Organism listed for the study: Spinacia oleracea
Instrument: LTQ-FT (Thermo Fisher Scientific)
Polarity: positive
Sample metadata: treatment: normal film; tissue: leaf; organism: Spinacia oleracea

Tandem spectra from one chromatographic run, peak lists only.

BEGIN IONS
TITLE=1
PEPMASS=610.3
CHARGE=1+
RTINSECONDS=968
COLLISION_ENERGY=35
195.1 19
236.2 10
365.2 13
366.3 5
368.1 12
397.2 94
398.2 26
436.2 14
448.2 100
449.2 25
577.2 25
578.3 9
END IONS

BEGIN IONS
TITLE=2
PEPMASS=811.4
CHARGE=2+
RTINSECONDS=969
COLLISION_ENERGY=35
308.2 4
666.1 24
679.7 32
680.5 47
722.6 18
727.6 6
736.6 100
737.4 17
788.0 15
789.0 4
793.1 8
794.0 6
994.4 5
1065.4 8
1066.4 5
1164.5 20
1165.5 15
1166.4 5
1221.5 11
1222.5 9
END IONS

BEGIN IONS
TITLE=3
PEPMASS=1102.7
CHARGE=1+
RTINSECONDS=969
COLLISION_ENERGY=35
339.1 8
485.2 11
486.3 28
487.3 7
504.2 5
505.2 6
607.4 9
608.2 9
647.4 25
648.3 20
665.2 83
666.2 100
745.6 6
746.5 5
860.1 6
892.3 6
893.1 6
971.2 6
989.4 5
1043.6 4
1044.3 36
1084.5 41
END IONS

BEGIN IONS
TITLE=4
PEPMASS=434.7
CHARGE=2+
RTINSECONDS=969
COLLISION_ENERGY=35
213.1 5
226.3 12
313.2 8
326.2 74
328.7 14
331.2 92
382.2 5
538.1 69
543.2 100
544.2 7
656.4 7
END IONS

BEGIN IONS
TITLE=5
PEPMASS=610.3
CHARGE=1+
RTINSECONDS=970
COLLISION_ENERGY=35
195.2 17
236.2 8
365.2 14
366.3 5
368.2 10
397.2 94
398.2 22
436.1 12
448.1 100
449.1 22
577.2 25
578.2 9
END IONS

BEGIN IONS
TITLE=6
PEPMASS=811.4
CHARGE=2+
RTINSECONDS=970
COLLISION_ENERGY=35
665.7 10
666.4 17
680.0 72
680.9 14
722.6 18
727.6 6
736.6 100
737.5 19
788.1 15
789.0 5
793.1 9
794.0 6
1065.4 7
1066.4 7
1164.5 21
1165.5 15
1166.5 4
1221.5 10
1222.4 10
END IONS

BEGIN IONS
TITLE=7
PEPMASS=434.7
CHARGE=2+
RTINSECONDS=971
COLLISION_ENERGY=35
213.2 4
226.2 9
313.2 6
326.2 62
328.7 10
331.2 85
538.1 62
543.2 100
544.4 5
656.3 6
END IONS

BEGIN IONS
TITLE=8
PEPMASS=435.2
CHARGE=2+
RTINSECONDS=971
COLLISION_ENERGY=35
226.2 9
313.3 8
326.2 66
327.3 10
328.9 14
331.2 97
332.3 13
416.9 5
538.1 63
539.1 16
543.3 100
544.3 24
656.3 6
END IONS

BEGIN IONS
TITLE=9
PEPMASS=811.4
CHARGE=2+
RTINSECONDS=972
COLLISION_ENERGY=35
665.7 8
666.5 16
680.1 67
680.9 16
722.3 5
723.0 14
728.0 6
736.6 100
737.4 20
788.1 13
788.9 5
793.4 7
994.4 5
1065.4 7
1066.4 7
1164.5 13
1165.5 16
1166.5 6
1221.5 8
1222.5 9
END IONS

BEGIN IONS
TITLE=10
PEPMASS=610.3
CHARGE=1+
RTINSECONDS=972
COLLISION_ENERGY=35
195.1 21
236.2 9
365.2 15
366.2 6
368.2 11
397.2 95
398.2 22
436.1 14
448.2 100
449.2 27
577.2 25
578.2 8
END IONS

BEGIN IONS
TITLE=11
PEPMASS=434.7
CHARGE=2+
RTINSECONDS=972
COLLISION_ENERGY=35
213.1 4
226.2 8
313.2 5
326.2 52
328.7 9
331.2 69
538.1 53
543.3 100
544.4 15
END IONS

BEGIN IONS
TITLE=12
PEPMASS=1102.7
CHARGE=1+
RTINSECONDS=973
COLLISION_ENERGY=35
339.3 6
485.3 15
486.2 13
504.2 7
505.2 6
598.4 4
607.3 5
608.3 15
647.3 17
648.3 25
665.2 68
666.3 100
746.2 4
835.4 4
891.4 5
892.3 12
893.1 6
989.4 4
1044.4 36
1084.6 38
END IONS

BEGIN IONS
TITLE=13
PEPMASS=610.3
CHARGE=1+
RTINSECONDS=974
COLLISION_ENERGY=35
195.1 17
236.2 10
365.3 14
366.3 5
368.2 10
397.2 98
398.3 27
436.1 13
448.2 100
449.3 25
577.2 25
578.3 8
END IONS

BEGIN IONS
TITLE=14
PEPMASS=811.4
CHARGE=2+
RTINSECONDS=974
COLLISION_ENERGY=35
308.2 4
666.1 22
667.0 8
679.7 34
680.4 55
722.6 20
723.4 7
727.9 9
736.2 51
737.0 100
788.2 18
788.9 4
793.6 10
995.4 5
1065.3 10
1066.4 10
1164.4 20
1165.5 24
1166.5 7
1221.5 12
1222.5 14
END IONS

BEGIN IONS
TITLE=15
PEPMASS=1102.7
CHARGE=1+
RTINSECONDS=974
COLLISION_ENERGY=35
339.2 12
485.2 16
486.2 20
487.2 11
504.4 4
505.1 5
607.2 21
608.3 11
647.3 17
648.4 28
665.3 78
666.3 100
746.4 4
834.3 5
835.5 6
860.1 4
875.2 5
892.4 8
893.4 6
971.4 9
989.3 8
1044.3 28
1084.4 48
END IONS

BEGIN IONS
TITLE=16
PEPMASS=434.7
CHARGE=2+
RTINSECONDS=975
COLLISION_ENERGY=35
187.2 8
215.1 6
226.2 5
313.3 5
326.2 35
328.7 7
331.2 47
538.1 35
543.2 51
543.9 100
544.9 7
656.1 5
END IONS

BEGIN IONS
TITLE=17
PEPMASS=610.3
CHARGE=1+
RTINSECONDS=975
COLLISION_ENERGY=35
195.1 20
236.3 9
365.2 15
366.3 5
368.2 11
397.2 100
398.3 22
436.1 16
448.1 95
449.2 26
577.2 21
578.3 10
END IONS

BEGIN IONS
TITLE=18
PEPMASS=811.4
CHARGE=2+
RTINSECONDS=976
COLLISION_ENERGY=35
665.8 11
666.5 15
680.1 69
680.9 12
722.3 9
723.0 14
727.6 4
736.6 100
737.4 18
788.1 13
789.0 5
793.1 7
793.9 5
994.4 4
1065.5 10
1066.4 7
1164.4 19
1165.4 18
1166.5 5
1221.5 9
1222.5 10
END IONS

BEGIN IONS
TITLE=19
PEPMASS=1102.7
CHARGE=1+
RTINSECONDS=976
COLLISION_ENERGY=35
339.4 9
485.3 17
486.3 15
487.2 9
504.3 8
536.5 4
607.2 9
608.3 7
647.1 16
648.3 30
665.3 93
666.3 100
834.4 6
875.6 5
892.3 11
893.3 12
989.5 6
1044.4 33
1074.5 5
1084.5 39
END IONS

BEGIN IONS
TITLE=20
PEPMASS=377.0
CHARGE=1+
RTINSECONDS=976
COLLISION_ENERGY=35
308.1 55
309.0 100
END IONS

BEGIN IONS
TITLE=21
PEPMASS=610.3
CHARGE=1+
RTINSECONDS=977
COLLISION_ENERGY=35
195.2 17
236.2 9
365.2 14
366.2 5
368.2 12
397.2 100
398.3 26
436.1 15
448.1 98
449.2 25
577.3 26
578.3 9
END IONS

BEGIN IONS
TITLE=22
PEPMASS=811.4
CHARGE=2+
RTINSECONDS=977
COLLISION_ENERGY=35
666.1 23
667.0 4
680.0 64
680.9 12
722.6 18
727.6 6
736.6 100
737.5 13
788.0 13
789.0 4
793.1 8
994.2 5
1065.4 8
1066.3 5
1164.5 20
1165.5 11
1166.5 5
1221.5 9
1222.5 9
END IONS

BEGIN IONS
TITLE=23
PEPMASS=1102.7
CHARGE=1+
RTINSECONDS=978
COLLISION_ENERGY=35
339.3 7
485.2 18
486.2 13
487.2 7
504.2 5
607.6 7
608.4 8
647.2 20
648.4 29
665.2 63
666.3 100
835.4 5
892.2 10
893.4 5
989.4 8
1044.3 31
1074.3 4
1084.5 32
END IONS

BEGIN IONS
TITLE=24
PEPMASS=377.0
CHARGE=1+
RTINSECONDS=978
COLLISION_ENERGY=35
308.0 49
309.0 100
END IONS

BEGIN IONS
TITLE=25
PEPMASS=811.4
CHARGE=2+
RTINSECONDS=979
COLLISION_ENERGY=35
665.9 14
666.5 13
680.0 62
681.0 16
722.6 17
727.7 5
728.5 4
736.6 100
737.3 20
788.1 15
788.9 4
793.0 7
793.9 6
994.4 5
995.5 5
1065.5 9
1066.4 5
1164.5 18
1165.5 16
1166.4 6
1221.5 10
1222.5 9
END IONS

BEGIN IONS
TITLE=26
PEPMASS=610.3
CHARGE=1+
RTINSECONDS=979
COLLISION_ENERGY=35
195.1 20
236.3 9
365.2 16
366.2 4
368.2 11
397.2 100
398.3 26
436.1 13
448.2 99
449.2 23
577.2 25
578.3 9
END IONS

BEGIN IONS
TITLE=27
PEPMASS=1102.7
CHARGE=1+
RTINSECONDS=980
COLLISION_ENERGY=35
339.2 7
485.4 12
486.2 20
487.2 10
537.3 4
607.1 9
608.3 12
633.5 4
647.3 17
648.3 21
665.2 74
666.3 100
745.7 6
746.5 5
892.1 9
893.4 13
971.5 6
989.5 6
1043.7 8
1044.5 27
1084.4 54
END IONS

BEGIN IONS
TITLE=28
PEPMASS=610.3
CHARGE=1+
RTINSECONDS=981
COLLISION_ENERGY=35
195.1 19
236.2 8
365.2 14
366.3 5
368.1 10
397.2 93
398.3 22
436.1 11
448.2 100
449.3 23
577.2 22
578.2 7
END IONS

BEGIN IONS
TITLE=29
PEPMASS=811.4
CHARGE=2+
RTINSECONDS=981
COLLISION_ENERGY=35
666.1 26
667.0 8
680.1 97
680.9 17
722.7 27
723.5 5
727.9 7
736.2 40
737.0 100
788.1 19
788.9 5
793.1 10
794.1 9
994.4 5
995.4 4
1065.4 10
1066.4 10
1164.5 18
1165.4 24
1166.5 8
1221.5 9
1222.5 11
1223.5 5
END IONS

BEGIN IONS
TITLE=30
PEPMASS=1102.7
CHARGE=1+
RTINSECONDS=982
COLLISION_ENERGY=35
339.3 9
485.2 21
486.3 26
487.2 5
504.3 6
514.2 4
536.2 9
607.3 12
608.3 10
632.4 4
633.1 6
647.3 17
648.2 30
665.1 71
666.2 100
746.3 6
834.5 5
835.2 4
860.4 4
892.3 6
893.3 10
1044.3 34
1084.4 46
END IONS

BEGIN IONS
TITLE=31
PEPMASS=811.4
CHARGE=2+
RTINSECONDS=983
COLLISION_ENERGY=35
666.1 19
666.9 4
680.1 73
681.0 13
722.6 16
723.4 5
727.6 6
736.6 100
737.4 24
788.1 15
788.9 5
793.1 6
794.1 5
994.4 4
1065.4 9
1066.4 6
1164.5 19
1165.5 15
1166.5 6
1221.5 9
1222.5 9
END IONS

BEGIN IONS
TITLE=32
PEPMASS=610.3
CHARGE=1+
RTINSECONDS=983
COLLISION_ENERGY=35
195.1 18
236.2 8
365.2 15
366.2 5
368.1 11
397.2 100
398.3 28
436.1 14
448.1 100
449.2 27
577.2 24
578.3 10
END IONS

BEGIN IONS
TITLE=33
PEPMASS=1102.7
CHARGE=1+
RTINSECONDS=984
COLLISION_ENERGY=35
339.0 6
485.3 14
486.2 20
487.2 9
607.2 10
608.3 8
647.2 13
648.3 22
665.3 69
666.3 100
746.1 6
892.1 9
893.3 9
1043.8 5
1044.4 22
1084.5 42
END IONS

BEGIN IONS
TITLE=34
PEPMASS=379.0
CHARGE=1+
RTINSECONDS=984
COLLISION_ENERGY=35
310.0 79
311.0 100
END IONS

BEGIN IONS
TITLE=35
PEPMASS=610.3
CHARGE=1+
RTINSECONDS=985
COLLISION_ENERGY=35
195.1 18
236.2 10
365.2 14
366.3 6
368.2 12
397.2 98
398.2 22
436.0 12
448.2 100
449.2 22
577.2 25
578.3 8
END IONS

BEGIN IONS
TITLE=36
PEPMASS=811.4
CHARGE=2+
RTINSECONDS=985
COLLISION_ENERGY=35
666.1 22
667.0 5
679.7 28
680.4 46
681.3 4
722.6 18
727.6 5
728.3 5
736.6 100
737.6 21
788.1 16
788.9 4
793.4 4
994.4 5
1065.4 7
1066.4 5
1164.4 17
1165.4 14
1166.5 7
1221.5 10
1222.5 11
END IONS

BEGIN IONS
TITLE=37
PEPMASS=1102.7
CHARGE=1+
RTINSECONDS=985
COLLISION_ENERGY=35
339.1 7
485.3 17
486.3 21
487.3 5
599.4 5
607.3 9
608.2 11
633.2 7
647.3 25
648.3 23
664.6 11
665.3 76
666.3 100
746.0 6
876.4 4
892.4 9
893.3 10
971.5 4
989.3 7
1043.9 7
1044.5 25
1084.0 7
1084.6 32
END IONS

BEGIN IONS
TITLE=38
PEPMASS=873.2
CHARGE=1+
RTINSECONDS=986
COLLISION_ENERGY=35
389.1 100
551.2 13
END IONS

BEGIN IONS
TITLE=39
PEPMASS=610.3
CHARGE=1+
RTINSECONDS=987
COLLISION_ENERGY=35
195.2 17
236.2 8
365.3 15
366.3 5
368.3 12
397.3 94
398.3 24
436.2 11
448.2 100
449.3 23
577.2 23
578.3 9
END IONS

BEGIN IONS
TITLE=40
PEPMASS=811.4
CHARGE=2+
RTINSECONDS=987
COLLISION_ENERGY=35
666.0 25
667.0 5
679.8 37
680.5 47
722.7 18
723.6 5
727.7 6
736.6 100
737.4 18
787.8 6
788.5 13
793.1 8
793.9 6
994.4 5
1065.3 8
1066.3 7
1164.5 22
1165.5 15
1166.5 5
1221.5 10
1222.5 8
END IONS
